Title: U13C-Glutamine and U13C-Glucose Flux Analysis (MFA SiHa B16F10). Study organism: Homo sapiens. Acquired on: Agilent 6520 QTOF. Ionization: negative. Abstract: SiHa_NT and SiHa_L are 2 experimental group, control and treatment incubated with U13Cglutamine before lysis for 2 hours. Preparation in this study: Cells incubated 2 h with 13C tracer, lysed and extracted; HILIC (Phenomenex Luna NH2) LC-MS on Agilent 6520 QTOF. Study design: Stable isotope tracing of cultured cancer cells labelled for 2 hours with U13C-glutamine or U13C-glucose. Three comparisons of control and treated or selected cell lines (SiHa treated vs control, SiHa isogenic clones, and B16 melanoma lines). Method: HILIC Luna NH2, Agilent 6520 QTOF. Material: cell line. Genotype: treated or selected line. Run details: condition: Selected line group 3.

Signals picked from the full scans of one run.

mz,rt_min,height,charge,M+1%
387.168,4.73,1.3e3,-,-
821.581,4.73,1.2e3,-,-
822.577,4.73,1.1e3,-,-
897.606,4.73,1.0e3,-,-
428.176,4.75,2.5e3,1,25
253.123,4.75,1.5e3,-,-
311.127,4.75,1.1e3,-,-
318.137,4.76,1.7e3,-,-
850.581,4.76,1.2e3,1,51
767.531,4.76,1.0e3,-,-
848.614,4.78,3.6e3,-,-
304.151,4.78,1.9e3,-,-
386.817,4.78,1.2e3,-,-
242.081,4.80,1.2e3,-,-
388.815,4.80,1.2e3,-,-
349.151,4.81,2.8e3,-,-
156.064,4.81,1.8e3,-,-
315.146,4.83,2.3e3,-,-
227.077,4.83,1.3e3,-,-
466.175,4.85,2.0e3,-,-
716.525,4.85,1.5e3,-,-
897.620,4.85,1.4e3,1,50
958.972,4.85,9.8e2,-,-
213.081,4.86,1.5e3,-,-
443.165,4.86,1.2e3,-,-
346.136,4.86,1.2e3,-,-
261.085,4.86,1.2e3,-,-
378.143,4.88,1.7e3,-,-
594.508,4.88,1.5e3,-,-
982.999,4.90,1.9e3,-,-
311.121,4.90,1.1e3,-,-
850.594,4.91,1.2e3,-,-
784.533,4.91,1.1e3,1,47
215.031,4.93,1.1e3,-,-
352.154,4.95,2.1e3,-,-
367.107,4.95,1.3e3,-,-
359.117,4.96,1.3e3,-,-
345.133,4.98,2.6e3,-,-
103.055,4.98,1.4e3,-,-
443.158,4.98,1.2e3,-,-
476.176,5.00,2.3e3,-,-
234.046,5.00,1.3e3,-,-
338.036,5.00,1.2e3,-,-
376.143,5.01,3.1e3,-,-
518.227,5.01,2.7e3,-,-
794.554,5.01,1.9e3,1,41
205.159,5.01,1.2e3,-,-
241.217,5.01,1.1e3,-,-
158.126,5.03,3.3e3,-,-
766.526,5.03,2.0e3,-,-
472.177,5.05,1.0e3,-,-
921.632,5.06,2.5e3,1,57
287.103,5.06,1.9e3,-,-
205.083,5.06,1.3e3,-,-
934.628,5.08,2.0e3,-,-
820.571,5.08,1.3e3,-,-
849.600,5.08,1.1e3,-,-
130.192,5.10,1.5e3,-,-
328.119,5.11,3.0e3,-,-
879.590,5.11,1.5e3,-,-
359.121,5.11,1.3e3,-,-
282.041,5.13,1.4e3,-,-
803.572,5.13,1.3e3,-,-
801.562,5.13,1.1e3,-,-
525.153,5.13,1.0e3,-,-
199.169,5.13,1.0e3,-,-
841.558,5.15,1.1e3,-,-
202.090,5.15,1.0e3,-,-
373.152,5.16,1.6e3,-,-
935.632,5.16,1.4e3,-,-
905.606,5.16,1.1e3,-,-
515.189,5.16,1.0e3,-,-
880.594,5.16,9.7e2,-,-
315.141,5.18,2.2e3,-,-
415.158,5.18,1.2e3,-,-
767.533,5.18,1.0e3,-,-
509.185,5.20,1.5e3,-,-
275.106,5.20,1.2e3,-,-
342.142,5.21,3.1e3,-,-
225.065,5.21,2.9e3,-,-
345.129,5.21,2.2e3,-,-
393.071,5.21,1.4e3,-,-
336.120,5.21,1.4e3,-,-
742.536,5.21,1.3e3,-,-
391.077,5.23,2.4e3,-,-
960.645,5.23,1.9e3,1,64
391.144,5.23,1.8e3,-,-
372.113,5.23,1.7e3,-,-
961.641,5.23,1.1e3,-,-
291.099,5.23,1.0e3,-,-
246.074,5.25,2.8e3,-,-
118.070,5.25,2.2e3,-,-
429.159,5.25,1.9e3,-,-
82.954,5.25,1.8e3,-,-
284.115,5.25,1.5e3,-,-
557.238,5.25,1.2e3,-,-
600.238,5.26,1.5e3,-,-
233.090,5.26,1.4e3,-,-
494.194,5.26,1.2e3,-,-
311.127,5.26,1.1e3,-,-
335.115,5.28,3.4e3,-,-
407.161,5.28,2.4e3,-,-
388.165,5.28,1.6e3,-,-
128.035,5.28,1.2e3,-,-
415.154,5.30,1.4e3,-,-
483.216,5.30,1.3e3,-,-
378.134,5.30,1.1e3,-,-
460.174,5.31,3.6e3,-,-
738.507,5.31,2.8e3,1,56
329.187,5.31,1.5e3,-,-
874.613,5.31,1.2e3,-,-
384.150,5.31,1.1e3,-,-
299.085,5.33,2.8e3,-,-
421.176,5.33,2.1e3,-,-
689.495,5.33,2.1e3,-,-
142.065,5.33,1.5e3,-,-
602.322,5.33,1.0e3,-,-
613.232,5.33,9.8e2,-,-
519.179,5.35,2.4e3,-,-
374.121,5.35,2.1e3,-,-
223.050,5.35,1.7e3,-,-
487.177,5.35,1.2e3,-,-
329.108,5.35,1.0e3,-,-
345.121,5.36,1.9e3,-,-
240.081,5.36,1.0e3,-,-
286.101,5.38,1.4e3,-,-
535.218,5.38,1.4e3,-,-
876.592,5.38,9.9e2,-,-
318.117,5.40,1.5e3,-,-
282.108,5.40,1.3e3,-,-
128.036,5.40,1.2e3,-,-
360.118,5.41,2.0e3,-,-
205.086,5.41,1.7e3,-,-
498.288,5.43,2.0e3,-,-
323.106,5.43,1.1e3,-,-
115.050,5.45,1.8e3,-,-
318.121,5.45,1.7e3,-,-
615.230,5.46,2.7e3,1,42
188.070,5.46,1.1e3,-,-
188.032,5.48,1.9e3,-,-
345.112,5.48,1.5e3,-,-
373.160,5.48,1.5e3,-,-
159.097,5.48,1.4e3,-,-
750.549,5.48,1.3e3,-,-
241.038,5.48,1.0e3,-,-
502.201,5.50,1.5e3,-,-
357.135,5.50,1.2e3,-,-
205.158,5.50,1.1e3,-,-
150.040,5.51,3.4e3,-,-
772.528,5.51,2.4e3,-,-
230.047,5.51,1.6e3,-,-
443.146,5.51,1.0e3,-,-
335.121,5.53,2.1e3,-,-
171.102,5.55,2.2e3,-,-
716.517,5.55,2.0e3,-,-
323.103,5.55,1.2e3,-,-
332.110,5.55,1.1e3,-,-
291.104,5.55,1.1e3,-,-
913.624,5.56,1.0e3,1,72
221.047,5.58,2.4e3,-,-
875.603,5.61,1.4e3,-,-
199.171,5.61,1.1e3,-,-
662.232,5.61,1.0e3,-,-
233.093,5.65,1.4e3,-,-
342.138,5.66,1.7e3,-,-
602.326,5.68,3.7e3,1,29
843.591,5.70,2.2e3,-,-
188.035,5.70,2.1e3,-,-
329.189,5.70,1.4e3,-,-
1151.707,5.71,1.3e3,-,-
585.486,5.71,9.8e2,-,-
215.034,5.73,1.7e3,-,-
131.081,5.73,1.4e3,-,-
479.174,5.73,1.4e3,-,-
233.090,5.73,1.3e3,-,-
167.065,5.75,1.4e3,-,-
483.220,5.75,1.0e3,-,-
601.311,5.76,2.2e3,-,-
498.284,5.76,1.3e3,-,-
350.151,5.76,1.2e3,-,-
61.989,5.80,3.2e3,-,-
389.140,5.80,2.1e3,-,-
345.100,5.80,1.5e3,-,-
359.117,5.80,1.5e3,-,-
275.106,5.80,1.2e3,-,-
188.070,5.80,1.1e3,-,-
329.101,5.81,1.6e3,-,-
335.128,5.81,1.4e3,-,-
350.088,5.81,1.1e3,-,-
468.156,5.85,1.3e3,1,41
201.037,5.86,1.9e3,-,-
296.132,5.88,1.5e3,-,-
188.032,5.88,1.3e3,-,-
371.114,5.91,1.7e3,-,-
221.012,5.91,1.4e3,-,-
750.542,5.91,1.0e3,-,-
221.053,5.93,1.9e3,-,-
171.100,5.93,1.5e3,-,-
192.054,5.93,1.3e3,-,-
348.151,5.93,9.7e2,-,-
329.096,5.95,1.3e3,-,-
407.156,5.96,1.8e3,-,-
174.956,5.96,1.2e3,-,-
291.107,5.96,1.0e3,-,-
604.330,5.98,1.0e3,-,-
286.100,6.00,1.3e3,-,-
416.143,6.00,1.0e3,-,-
805.579,6.01,3.1e3,-,-
806.564,6.03,2.8e3,1,61
115.048,6.03,2.8e3,-,-
343.091,6.05,3.4e3,-,-
155.945,6.05,1.3e3,-,-
869.599,6.05,1.3e3,-,-
131.075,6.06,1.5e3,-,-
479.169,6.06,1.2e3,-,-
229.130,6.08,2.5e3,1,26
131.080,6.08,1.8e3,-,-
197.022,6.08,1.0e3,-,-
118.070,6.08,9.7e2,-,-
115.044,6.11,2.9e3,-,-
345.121,6.16,2.1e3,-,-
243.080,6.18,1.1e3,-,-
806.987,6.21,1.9e3,-,-
388.814,6.21,1.2e3,-,-
177.044,6.21,1.2e3,-,-
128.034,6.21,1.2e3,-,-
604.334,6.21,1.2e3,-,-
348.149,6.25,1.4e3,-,-
833.586,6.25,1.2e3,1,58
830.590,6.26,2.6e3,1,62
223.051,6.28,1.5e3,-,-
894.597,6.28,1.1e3,-,-
221.052,6.30,3.6e3,-,-
773.533,6.30,1.9e3,-,-
229.136,6.30,1.5e3,-,-
870.589,6.30,1.4e3,-,-
359.116,6.30,1.1e3,-,-
832.578,6.31,1.6e3,-,-
229.093,6.31,1.5e3,-,-
286.101,6.31,1.2e3,-,-
603.330,6.33,1.4e3,-,-
233.044,6.33,1.1e3,-,-
875.602,6.35,1.1e3,-,-
139.983,6.35,1.0e3,-,-
868.589,6.36,2.9e3,-,-
127.051,6.36,1.3e3,-,-
871.596,6.36,1.2e3,-,-
872.599,6.36,1.2e3,-,-
601.317,6.38,2.5e3,-,-
598.306,6.38,1.9e3,-,-
392.293,6.38,1.1e3,-,-
173.101,6.40,1.2e3,-,-
777.573,6.41,1.4e3,-,-
334.134,6.41,1.1e3,-,-
225.075,6.41,1.0e3,-,-
345.130,6.43,2.5e3,-,-
247.044,6.43,2.3e3,-,-
333.100,6.43,1.4e3,-,-
174.956,6.43,1.4e3,-,-
202.077,6.43,1.1e3,-,-
891.586,6.45,1.6e3,-,-
789.580,6.45,1.3e3,-,-
388.150,6.45,1.0e3,-,-
833.577,6.45,9.7e2,-,-
391.123,6.46,1.8e3,-,-
802.589,6.46,1.0e3,-,-
289.064,6.48,1.9e3,-,-
724.520,6.48,1.4e3,-,-
170.044,6.48,1.4e3,-,-
441.133,6.50,2.5e3,-,-
115.041,6.50,1.9e3,-,-
443.134,6.50,1.7e3,-,-
223.051,6.50,1.3e3,-,-
803.589,6.50,1.0e3,-,-
343.097,6.51,1.3e3,-,-
751.539,6.51,1.2e3,-,-
774.542,6.53,2.3e3,-,-
229.132,6.53,1.3e3,-,-
139.984,6.53,1.3e3,-,-
372.071,6.53,1.2e3,-,-
386.817,6.53,9.9e2,-,-
673.496,6.55,2.3e3,-,-
116.962,6.55,1.9e3,-,-
115.070,6.55,9.9e2,-,-
764.543,6.56,3.5e3,-,-
141.016,6.56,3.1e3,-,-
208.070,6.56,2.0e3,-,-
157.085,6.56,1.1e3,-,-
763.566,6.58,2.2e3,-,-
352.082,6.58,2.1e3,-,-
233.046,6.58,1.7e3,-,-
215.037,6.58,1.4e3,-,-
182.046,6.58,1.3e3,-,-
375.130,6.58,1.0e3,-,-
345.135,6.60,3.1e3,-,-
194.939,6.60,1.6e3,-,-
723.514,6.61,3.6e3,-,-
174.059,6.61,2.9e3,-,-
750.536,6.61,2.0e3,-,-
335.139,6.61,1.6e3,-,-
413.169,6.61,1.1e3,-,-
229.093,6.63,2.0e3,-,-
128.033,6.63,1.3e3,-,-
206.009,6.66,1.5e3,-,-
176.982,6.66,1.2e3,-,-
331.267,6.68,1.9e3,-,-
209.019,6.68,1.1e3,-,-
165.060,6.71,3.0e3,-,-
173.103,6.71,2.1e3,-,-
372.065,6.71,1.7e3,-,-
844.591,6.71,1.4e3,-,-
352.141,6.73,1.3e3,-,-
155.946,6.73,1.3e3,-,-
170.045,6.73,1.2e3,-,-
765.539,6.73,1.2e3,-,-
484.218,6.73,1.2e3,-,-
199.169,6.73,1.0e3,-,-
352.082,6.75,2.5e3,-,-
571.287,6.75,1.2e3,-,-
177.041,6.76,1.9e3,-,-
806.538,6.76,1.3e3,-,-
574.298,6.76,1.1e3,-,-
599.507,6.78,2.8e3,-,-
229.096,6.80,1.7e3,-,-
117.070,6.80,1.2e3,-,-
256.094,6.81,1.7e3,-,-
127.052,6.81,1.2e3,-,-
442.191,6.81,1.2e3,-,-
601.522,6.81,1.0e3,-,-
208.073,6.83,2.2e3,-,-
173.957,6.85,1.7e3,-,-
170.042,6.86,1.5e3,-,-
334.138,6.86,1.2e3,-,-
823.592,6.86,9.8e2,1,66
131.070,6.88,1.9e3,-,-
212.077,6.88,1.7e3,-,-
171.134,6.88,1.3e3,-,-
173.050,6.88,1.2e3,-,-
386.817,6.88,1.1e3,-,-
136.936,6.90,2.7e3,-,-
580.505,6.90,2.1e3,1,45
576.491,6.90,1.8e3,1,50
391.128,6.90,9.8e2,-,-
235.180,6.91,2.7e3,-,-
578.499,6.93,2.2e3,-,-
832.519,6.93,1.8e3,1,70
289.062,6.95,1.8e3,-,-
197.021,6.95,1.4e3,-,-
291.103,6.96,1.6e3,-,-
793.573,6.96,1.6e3,-,-
115.074,6.96,1.1e3,-,-
601.235,6.96,1.1e3,-,-
359.117,6.98,1.9e3,-,-
171.137,6.98,1.5e3,-,-
333.119,6.98,1.4e3,-,-
601.533,6.98,1.4e3,-,-
854.559,6.98,1.2e3,-,-
584.515,6.98,1.2e3,-,-
352.856,6.98,1.1e3,-,-
243.084,6.98,1.0e3,-,-
286.098,7.00,1.9e3,-,-
156.947,7.00,1.0e3,-,-
232.922,7.00,1.0e3,-,-
824.599,7.00,1.0e3,-,-
794.555,7.01,2.3e3,1,54
407.155,7.01,2.3e3,-,-
702.511,7.01,1.4e3,-,-
335.135,7.01,1.3e3,-,-
115.072,7.01,1.2e3,-,-
539.513,7.01,1.0e3,-,-
598.531,7.03,2.9e3,-,-
389.307,7.03,1.8e3,-,-
702.518,7.03,1.1e3,-,-
806.504,7.05,2.6e3,1,53
348.152,7.05,2.1e3,-,-
173.094,7.05,1.8e3,-,-
579.501,7.05,1.0e3,-,-
538.510,7.06,2.4e3,-,-
542.524,7.06,1.8e3,-,-
291.098,7.08,1.9e3,-,-
544.531,7.08,1.6e3,1,45
540.516,7.08,1.4e3,-,-
546.538,7.08,1.2e3,-,-
850.624,7.10,1.8e3,1,49
93.034,7.11,2.1e3,-,-
366.150,7.11,2.1e3,-,-
728.523,7.11,1.8e3,-,-
699.508,7.13,2.5e3,-,-
600.531,7.13,2.2e3,-,-
848.615,7.13,1.6e3,-,-
459.153,7.13,1.1e3,-,-
392.293,7.13,9.9e2,-,-
392.137,7.15,3.0e3,-,-
280.025,7.15,1.8e3,-,-
203.077,7.15,1.7e3,-,-
534.221,7.16,2.6e3,1,30
822.585,7.16,2.4e3,-,-
333.117,7.16,1.8e3,-,-
360.125,7.16,1.2e3,-,-
847.612,7.18,3.0e3,-,-
